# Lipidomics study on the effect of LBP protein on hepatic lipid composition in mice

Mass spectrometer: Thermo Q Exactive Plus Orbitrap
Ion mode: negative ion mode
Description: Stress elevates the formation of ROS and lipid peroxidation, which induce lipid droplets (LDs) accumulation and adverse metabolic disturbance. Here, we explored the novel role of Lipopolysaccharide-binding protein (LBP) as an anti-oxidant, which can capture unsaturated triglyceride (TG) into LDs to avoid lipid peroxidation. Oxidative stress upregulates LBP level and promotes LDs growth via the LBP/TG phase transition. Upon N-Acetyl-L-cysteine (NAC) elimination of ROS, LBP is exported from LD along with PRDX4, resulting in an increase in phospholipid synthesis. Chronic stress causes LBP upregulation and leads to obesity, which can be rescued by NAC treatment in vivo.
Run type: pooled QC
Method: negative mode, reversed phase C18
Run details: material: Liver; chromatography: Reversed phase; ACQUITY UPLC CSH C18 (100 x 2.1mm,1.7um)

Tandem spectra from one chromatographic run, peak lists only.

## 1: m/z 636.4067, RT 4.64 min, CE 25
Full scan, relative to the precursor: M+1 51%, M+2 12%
(230.1930) 36
(277.7022) 18
(355.1565) 89
(381.1729) 100
(393.9517) 20
(579.6124) 20

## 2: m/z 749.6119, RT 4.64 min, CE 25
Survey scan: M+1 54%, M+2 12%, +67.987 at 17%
(138.9496) 6
(283.2643) 96
(301.2237) 15
(309.2798) 100
(423.9111) 7
(640.7346) 7
(749.6157) 73

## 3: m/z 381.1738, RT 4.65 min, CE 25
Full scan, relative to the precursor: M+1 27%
(99.9247) 8
(100.9324) 1
(115.9196) 6
(116.9275) 22
(337.1829) 3
(351.1645) 1
(369.1727) 3
(381.1738) 100

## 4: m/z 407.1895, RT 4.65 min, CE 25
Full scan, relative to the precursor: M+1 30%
(99.9246) 18
(100.9324) 1
(115.9197) 9
(116.9275) 23
(226.9752) 1
(345.1887) 1
(363.1978) 2
(377.1786) 1
(395.1894) 1
(403.1577) 4
(407.1892) 100

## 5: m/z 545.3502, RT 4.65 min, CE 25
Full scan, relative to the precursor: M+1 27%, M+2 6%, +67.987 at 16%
(113.0233) 19
(117.0355) 8
(157.0307) 5
(169.0296) 6
(187.0417) 5
(201.0569) 8
(263.0524) 4
(283.2633) 38
(301.2028) 6
(301.2382) 7
(425.3092) 14
(455.3189) 22
(485.3303) 23
(545.3503) 100

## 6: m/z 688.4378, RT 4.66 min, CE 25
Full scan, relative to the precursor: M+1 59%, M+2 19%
(99.9247) 7
(115.9196) 5
(116.9277) 20
(301.2133) 7
(381.1736) 100
(407.1893) 90

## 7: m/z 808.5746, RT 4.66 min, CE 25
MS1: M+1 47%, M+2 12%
(255.2320) 4
(283.2641) 100
(489.1218) 4
(723.5963) 51
(773.0080) 5
(808.5770) 59

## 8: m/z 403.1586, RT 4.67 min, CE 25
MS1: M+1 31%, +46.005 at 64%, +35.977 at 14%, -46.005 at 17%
(99.9248) 70
(110.9413) 18
(115.9198) 42
(116.9274) 32
(154.9314) 28
(198.9218) 30
(336.6652) 13
(354.7896) 14
(357.2783) 15
(403.1581) 100

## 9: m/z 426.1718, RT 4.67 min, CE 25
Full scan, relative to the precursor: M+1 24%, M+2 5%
(99.9247) 85
(100.9328) 7
(115.9196) 75
(116.9273) 16
(118.8985) 13
(127.0734) 6
(127.9194) 4
(144.9226) 29
(301.2092) 6
(337.3140) 5
(381.1176) 6
(381.1739) 100
(390.1846) 10
(413.1519) 5

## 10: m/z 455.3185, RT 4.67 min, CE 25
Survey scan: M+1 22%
(113.9249) 2
(283.2639) 53
(423.1362) 5
(455.3186) 100

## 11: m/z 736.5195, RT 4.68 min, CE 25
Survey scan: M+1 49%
(184.1247) 1
(184.1440) 1
(301.2260) 1
(736.5189) 100

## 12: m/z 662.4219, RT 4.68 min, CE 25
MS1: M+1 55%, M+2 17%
(116.9276) 12
(199.1334) 8
(355.1583) 12
(381.1737) 100
(407.1909) 7

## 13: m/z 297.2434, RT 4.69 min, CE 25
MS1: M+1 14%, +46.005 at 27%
(160.9758) 3
(297.2432) 100

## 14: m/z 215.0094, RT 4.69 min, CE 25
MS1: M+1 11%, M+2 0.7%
(214.9595) 1
(215.0090) 100
(215.0479) 1
(215.1268) 1

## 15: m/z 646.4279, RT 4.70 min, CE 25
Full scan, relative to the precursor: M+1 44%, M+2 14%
(99.9245) 10
(281.2476) 7
(301.2184) 9
(338.1553) 8
(364.1706) 48
(390.1855) 7
(646.4266) 100

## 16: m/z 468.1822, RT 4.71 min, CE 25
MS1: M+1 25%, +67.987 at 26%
(99.9249) 43
(115.9197) 59
(116.9276) 38
(133.9960) 31
(174.9553) 37
(175.9414) 54
(197.2267) 25
(301.2102) 71
(340.3968) 30
(384.1985) 34
(412.1924) 100
(424.1937) 59
(455.1757) 76
(468.1846) 31

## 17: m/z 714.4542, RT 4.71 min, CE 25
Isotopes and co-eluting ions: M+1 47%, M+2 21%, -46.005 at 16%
(99.9249) 5
(115.9194) 5
(116.9271) 8
(301.2028) 7
(301.2427) 6
(407.1895) 100
(421.1654) 5

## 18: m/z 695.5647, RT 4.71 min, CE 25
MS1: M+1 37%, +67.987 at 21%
(88.8692) 6
(164.1452) 6
(255.2322) 100
(283.2639) 92
(399.7989) 7
(677.5143) 7
(695.5651) 83

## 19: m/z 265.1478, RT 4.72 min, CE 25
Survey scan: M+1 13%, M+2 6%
(96.9589) 6
(265.1476) 100

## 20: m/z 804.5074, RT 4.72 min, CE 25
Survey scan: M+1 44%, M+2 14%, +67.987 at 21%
(736.5190) 100

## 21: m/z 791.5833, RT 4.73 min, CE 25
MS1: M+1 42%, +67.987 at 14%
(283.2640) 100
(284.2685) 6
(301.2231) 4
(723.5961) 79

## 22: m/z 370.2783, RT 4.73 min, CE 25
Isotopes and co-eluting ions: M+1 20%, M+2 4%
(99.9249) 100
(104.8569) 32
(227.7734) 70
(233.9932) 50
(301.2194) 41

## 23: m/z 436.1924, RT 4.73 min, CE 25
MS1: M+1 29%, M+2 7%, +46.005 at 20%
(99.9254) 45
(115.9197) 61
(116.9278) 69
(301.2290) 28
(307.2642) 26
(374.1933) 80
(392.2060) 40
(398.6964) 22
(406.1835) 35
(410.2141) 100
(436.1903) 54

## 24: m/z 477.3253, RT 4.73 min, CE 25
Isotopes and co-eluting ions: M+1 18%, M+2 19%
(144.9120) 5
(221.0846) 100
(227.2763) 5
(235.0993) 6
(280.2362) 6
(301.2295) 7

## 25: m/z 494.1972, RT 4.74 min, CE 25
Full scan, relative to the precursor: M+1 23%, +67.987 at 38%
(99.9248) 49
(115.9197) 74
(173.8561) 45
(197.2345) 52
(215.2351) 49
(297.2805) 100
(317.0791) 53
(371.0770) 70
(438.2078) 69
(450.2025) 64
(481.1881) 73
(487.7630) 47
(494.1945) 55

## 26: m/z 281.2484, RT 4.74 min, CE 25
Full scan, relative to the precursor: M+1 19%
(281.1746) 1
(281.2482) 100

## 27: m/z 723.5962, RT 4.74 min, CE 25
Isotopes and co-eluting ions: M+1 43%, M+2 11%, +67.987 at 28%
(283.2640) 100
(284.2675) 5
(723.5972) 40

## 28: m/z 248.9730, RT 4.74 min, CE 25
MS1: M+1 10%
(112.9846) 7
(180.9116) 1
(248.9729) 100

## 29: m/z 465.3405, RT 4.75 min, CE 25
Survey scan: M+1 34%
(96.9589) 3
(158.8647) 1
(301.2357) 2
(465.3387) 100

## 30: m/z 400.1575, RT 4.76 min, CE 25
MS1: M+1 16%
(98.8540) 10
(99.9247) 74
(115.9199) 80
(118.8987) 19
(135.9019) 10
(144.9225) 29
(166.0709) 12
(175.7997) 11
(227.0939) 32
(301.2040) 16
(301.2363) 15
(355.1587) 100
(364.1713) 38

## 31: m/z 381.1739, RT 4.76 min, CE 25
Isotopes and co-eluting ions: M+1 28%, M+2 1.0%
(99.9247) 8
(115.9196) 6
(116.9275) 22
(337.1844) 2
(351.1642) 2
(369.1746) 4
(381.1737) 100

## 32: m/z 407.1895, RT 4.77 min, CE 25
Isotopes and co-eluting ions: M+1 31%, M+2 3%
(99.9247) 17
(100.9323) 1
(115.9197) 10
(116.9275) 24
(345.1898) 1
(363.1994) 2
(389.1784) 1
(395.1910) 2
(403.1576) 4
(407.1893) 100

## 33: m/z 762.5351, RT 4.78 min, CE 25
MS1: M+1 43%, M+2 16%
(84.7252) 3
(190.6275) 1
(301.2090) 1
(762.5345) 100

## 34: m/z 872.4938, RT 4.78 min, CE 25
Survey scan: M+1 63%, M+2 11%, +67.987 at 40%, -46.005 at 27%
(736.5192) 100

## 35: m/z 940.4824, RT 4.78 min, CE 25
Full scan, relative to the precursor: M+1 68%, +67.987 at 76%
(736.5195) 100
(804.4969) 5

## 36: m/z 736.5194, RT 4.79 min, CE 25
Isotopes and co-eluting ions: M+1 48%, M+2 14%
(184.1234) 1
(184.1447) 1
(736.5192) 100

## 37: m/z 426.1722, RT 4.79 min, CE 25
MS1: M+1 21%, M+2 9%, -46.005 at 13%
(99.9247) 71
(110.9474) 5
(115.9197) 64
(116.9276) 12
(118.8988) 17
(140.9130) 5
(144.9225) 32
(226.8312) 11
(226.8564) 8
(301.2189) 11
(348.9464) 6
(381.1741) 100
(390.1883) 8

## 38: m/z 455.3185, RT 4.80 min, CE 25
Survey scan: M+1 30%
(113.9247) 2
(228.8829) 4
(283.2642) 55
(423.1361) 7
(455.3189) 100

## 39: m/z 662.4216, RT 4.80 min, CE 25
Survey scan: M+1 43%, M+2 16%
(90.1005) 4
(116.9278) 16
(132.9263) 4
(199.1334) 8
(236.0199) 4
(301.2190) 15
(308.1632) 5
(355.1582) 31
(381.1740) 100
(381.2267) 8
(407.1911) 25
(407.2440) 6
(454.1736) 5
(552.0610) 4

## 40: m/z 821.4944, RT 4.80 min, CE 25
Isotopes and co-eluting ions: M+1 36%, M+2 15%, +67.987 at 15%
(226.8699) 8
(301.2301) 7
(736.5202) 100
(737.5251) 25
(821.4968) 38

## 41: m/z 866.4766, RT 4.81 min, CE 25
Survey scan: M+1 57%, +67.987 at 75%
(820.4735) 100

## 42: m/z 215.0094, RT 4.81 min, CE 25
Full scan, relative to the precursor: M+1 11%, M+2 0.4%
(214.9609) 1
(214.9705) 1
(215.0093) 100
(215.0583) 1
(215.1275) 1

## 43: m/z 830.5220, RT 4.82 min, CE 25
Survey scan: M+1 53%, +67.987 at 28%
(283.2642) 4
(301.2228) 9
(762.5350) 100

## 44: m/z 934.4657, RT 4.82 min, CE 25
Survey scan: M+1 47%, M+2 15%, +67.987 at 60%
(174.9553) 9
(301.2102) 11
(648.4020) 4
(736.5173) 11
(799.6589) 4
(820.4731) 100
(866.4731) 8
(888.4664) 6

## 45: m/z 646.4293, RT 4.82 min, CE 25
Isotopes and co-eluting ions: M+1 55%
(144.9139) 5
(227.9521) 5
(281.2500) 7
(301.2331) 16
(338.1565) 13
(364.1723) 49
(390.1852) 8
(646.4290) 100

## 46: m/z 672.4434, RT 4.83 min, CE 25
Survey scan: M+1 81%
(99.9253) 11
(227.9825) 27
(301.2045) 11
(301.2380) 12
(364.1698) 29
(390.1881) 35
(672.4413) 100

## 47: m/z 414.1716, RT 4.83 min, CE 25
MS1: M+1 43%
(99.9249) 73
(115.9197) 100
(144.9191) 34
(235.1444) 38
(262.7794) 37
(321.7207) 37
(369.1714) 69

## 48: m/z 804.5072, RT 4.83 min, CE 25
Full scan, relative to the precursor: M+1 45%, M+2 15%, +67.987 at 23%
(736.5193) 100

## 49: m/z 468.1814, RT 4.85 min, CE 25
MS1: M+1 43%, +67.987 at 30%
(115.9199) 46
(155.1267) 39
(168.0782) 54
(247.0085) 51
(301.2048) 100
(412.1945) 52
(424.1931) 51

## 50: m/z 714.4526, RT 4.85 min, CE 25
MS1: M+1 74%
(88.9464) 15
(94.9236) 17
(213.7799) 15
(228.9399) 29
(301.2138) 24
(407.1898) 100
(530.7306) 16

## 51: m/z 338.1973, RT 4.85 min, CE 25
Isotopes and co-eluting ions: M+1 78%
(83.3013) 67
(93.6107) 66
(98.2764) 83
(119.8105) 78
(124.3094) 78
(127.4254) 72
(223.5592) 78
(231.4610) 75
(235.1188) 100

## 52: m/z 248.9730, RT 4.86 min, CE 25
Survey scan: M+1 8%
(112.9846) 3
(154.9727) 1
(248.9729) 100

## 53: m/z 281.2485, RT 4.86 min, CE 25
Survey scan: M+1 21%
(281.1404) 1
(281.1746) 1
(281.2483) 100

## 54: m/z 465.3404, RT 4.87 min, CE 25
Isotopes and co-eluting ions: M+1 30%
(96.9589) 4
(228.0973) 3
(301.2089) 2
(465.3388) 100

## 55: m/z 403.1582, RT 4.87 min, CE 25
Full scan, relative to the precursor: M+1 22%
(79.9054) 10
(99.9247) 67
(110.9520) 12
(115.9198) 40
(116.9277) 36
(197.2476) 11
(227.8991) 25
(253.0138) 12
(301.2117) 14
(403.1577) 100

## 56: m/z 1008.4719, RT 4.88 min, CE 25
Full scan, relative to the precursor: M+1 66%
(349.4288) 5
(734.1095) 5
(736.5190) 100
(876.6270) 6

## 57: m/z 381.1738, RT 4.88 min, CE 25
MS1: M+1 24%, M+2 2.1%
(99.9247) 8
(115.9197) 6
(116.9276) 21
(228.0611) 1
(337.1845) 2
(351.1642) 2
(369.1738) 3
(377.1413) 1
(381.1738) 100

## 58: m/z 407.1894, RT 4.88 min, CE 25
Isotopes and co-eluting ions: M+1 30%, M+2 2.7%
(99.9248) 17
(100.9325) 2
(115.9196) 10
(116.9275) 25
(283.8008) 1
(301.2073) 1
(345.1917) 1
(363.2010) 3
(389.1800) 2
(395.1887) 1
(403.1577) 4
(407.1895) 100

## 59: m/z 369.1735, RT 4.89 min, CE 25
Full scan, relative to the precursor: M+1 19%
(99.9245) 6
(115.9194) 5
(116.9275) 21
(164.9268) 7
(168.0525) 2
(227.0929) 9
(293.8396) 2
(301.2159) 4
(357.1747) 3
(369.1738) 100

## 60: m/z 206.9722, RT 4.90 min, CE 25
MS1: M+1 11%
(118.9918) 13
(162.9822) 100
(163.0752) 5
(163.1118) 5
(164.8945) 5
(206.9725) 56

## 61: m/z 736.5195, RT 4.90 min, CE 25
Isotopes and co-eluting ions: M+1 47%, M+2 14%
(184.1237) 1
(184.1451) 1
(736.5191) 100

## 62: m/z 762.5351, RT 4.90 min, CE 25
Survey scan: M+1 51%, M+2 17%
(84.7252) 3
(190.6275) 1
(762.5347) 100

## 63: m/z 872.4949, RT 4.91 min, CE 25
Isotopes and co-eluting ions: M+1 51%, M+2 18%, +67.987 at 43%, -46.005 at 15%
(736.5195) 100

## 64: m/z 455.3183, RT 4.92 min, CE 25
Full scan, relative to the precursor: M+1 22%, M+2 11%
(110.9472) 6
(283.2637) 55
(301.2317) 16
(423.1364) 13
(455.3192) 100

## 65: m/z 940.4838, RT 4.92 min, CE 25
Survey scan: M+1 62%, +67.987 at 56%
(227.1328) 6
(301.2078) 6
(301.2415) 4
(736.5200) 100
(804.5050) 7

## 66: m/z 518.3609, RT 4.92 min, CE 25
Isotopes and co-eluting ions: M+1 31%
(140.0110) 7
(196.0377) 11
(199.1419) 4
(457.3080) 6
(518.3618) 100

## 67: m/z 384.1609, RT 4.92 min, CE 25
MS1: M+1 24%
(99.9250) 53
(100.9248) 18
(101.9231) 20
(115.9198) 52
(116.9273) 33
(312.1873) 15
(358.1821) 100
(361.1443) 16

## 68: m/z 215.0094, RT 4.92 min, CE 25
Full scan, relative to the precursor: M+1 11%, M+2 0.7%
(214.9599) 1
(215.0093) 100
(215.0479) 1
(215.0578) 1
(215.0727) 1
(215.1286) 1

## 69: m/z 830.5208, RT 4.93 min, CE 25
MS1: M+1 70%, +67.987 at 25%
(283.2639) 12
(301.2403) 9
(480.3130) 6
(758.4116) 4
(762.5350) 100

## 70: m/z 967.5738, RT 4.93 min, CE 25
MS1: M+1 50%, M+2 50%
(221.1552) 15
(248.8815) 8
(418.2971) 8
(437.2555) 17
(491.0099) 7
(655.4240) 100
(709.4269) 21
(763.5433) 14
(900.0657) 9

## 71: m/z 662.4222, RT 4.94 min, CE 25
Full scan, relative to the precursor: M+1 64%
(116.9276) 11
(156.8309) 5
(175.8840) 5
(203.2478) 5
(301.2282) 16
(355.1592) 17
(381.1735) 100
(393.8427) 5
(407.1889) 9

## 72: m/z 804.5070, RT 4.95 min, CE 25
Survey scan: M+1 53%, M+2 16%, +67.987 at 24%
(736.5200) 100

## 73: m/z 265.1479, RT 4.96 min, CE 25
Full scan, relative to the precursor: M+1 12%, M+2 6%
(96.9589) 6
(265.1477) 100

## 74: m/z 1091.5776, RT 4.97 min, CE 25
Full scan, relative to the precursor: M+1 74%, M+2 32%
(99.9246) 6
(100.9326) 4
(115.9197) 100
(158.9749) 62

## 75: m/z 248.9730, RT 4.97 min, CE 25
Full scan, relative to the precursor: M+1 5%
(112.9845) 5
(154.9724) 1
(180.9117) 1
(248.9728) 100

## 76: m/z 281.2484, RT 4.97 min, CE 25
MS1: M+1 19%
(227.3875) 1
(281.2482) 100

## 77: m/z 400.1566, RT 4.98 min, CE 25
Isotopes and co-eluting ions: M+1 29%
(99.9246) 71
(115.9196) 75
(136.0391) 14
(144.9227) 21
(168.0505) 12
(301.2289) 35
(355.1578) 100
(356.2941) 18

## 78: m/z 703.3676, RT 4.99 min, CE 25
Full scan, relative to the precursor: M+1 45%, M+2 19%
(99.9245) 6
(100.9325) 9
(115.9197) 100
(158.9747) 96
(227.2340) 4
(227.2547) 5
(301.2289) 5

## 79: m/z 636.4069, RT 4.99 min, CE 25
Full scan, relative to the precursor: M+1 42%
(146.0821) 44
(252.2007) 38
(355.1577) 66
(381.1766) 100

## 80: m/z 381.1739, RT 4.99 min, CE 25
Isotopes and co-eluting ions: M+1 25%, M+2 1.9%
(99.9247) 8
(115.9197) 6
(116.9275) 20
(117.9352) 1
(337.1827) 3
(351.1640) 1
(369.1738) 3
(377.1423) 1
(381.1737) 100

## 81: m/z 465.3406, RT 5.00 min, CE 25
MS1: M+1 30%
(96.9590) 2
(168.9399) 1
(226.7601) 2
(301.2087) 1
(301.2411) 1
(304.0439) 1
(465.3448) 100

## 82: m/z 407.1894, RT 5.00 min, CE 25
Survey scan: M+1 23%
(99.9249) 14
(115.9198) 9
(116.9275) 23
(127.9555) 2
(145.0939) 1
(301.2229) 3
(363.2004) 3
(389.1805) 4
(403.1572) 3
(407.1894) 100

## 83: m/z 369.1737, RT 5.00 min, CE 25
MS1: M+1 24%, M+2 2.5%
(99.9247) 5
(100.9330) 1
(110.9429) 1
(115.9195) 4
(116.9275) 21
(141.8752) 1
(164.9263) 3
(174.9547) 1
(301.2156) 2
(325.1849) 2
(339.1608) 1
(357.1726) 4
(369.1736) 100

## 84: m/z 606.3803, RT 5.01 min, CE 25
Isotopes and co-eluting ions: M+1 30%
(82.0969) 55
(92.9453) 43
(95.0235) 50
(187.1094) 47
(228.0996) 100
(301.2132) 76

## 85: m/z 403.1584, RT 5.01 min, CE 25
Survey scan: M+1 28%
(99.9249) 82
(112.9843) 12
(115.9198) 52
(116.9275) 43
(154.9316) 15
(185.2161) 13
(240.0961) 15
(301.2187) 18
(403.1566) 100

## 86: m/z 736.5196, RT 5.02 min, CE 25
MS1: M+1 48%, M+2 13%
(184.1237) 1
(301.2240) 1
(736.5189) 100

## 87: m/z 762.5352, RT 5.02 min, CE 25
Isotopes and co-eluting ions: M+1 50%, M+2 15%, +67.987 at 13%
(227.8293) 2
(300.2110) 1
(301.2225) 1
(596.5824) 1
(714.0977) 1
(762.5345) 100

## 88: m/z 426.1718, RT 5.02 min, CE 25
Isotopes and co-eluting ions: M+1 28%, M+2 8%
(99.9249) 62
(115.9193) 60
(116.9274) 12
(126.9326) 11
(144.9225) 21
(231.1426) 14
(381.1729) 100

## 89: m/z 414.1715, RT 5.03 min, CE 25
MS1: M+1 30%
(75.9616) 11
(99.9247) 73
(115.9199) 78
(116.9274) 17
(144.9223) 38
(226.8473) 43
(301.2064) 22
(369.1743) 100
(384.7307) 16

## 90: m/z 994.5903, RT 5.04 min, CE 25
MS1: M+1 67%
(94.8765) 43
(140.9402) 48
(301.2081) 100
(301.2445) 57
(963.8044) 54

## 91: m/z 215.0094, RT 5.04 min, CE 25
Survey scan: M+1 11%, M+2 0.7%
(214.9607) 1
(214.9704) 1
(215.0092) 100
(215.0483) 1
(215.0581) 1
(215.1272) 1
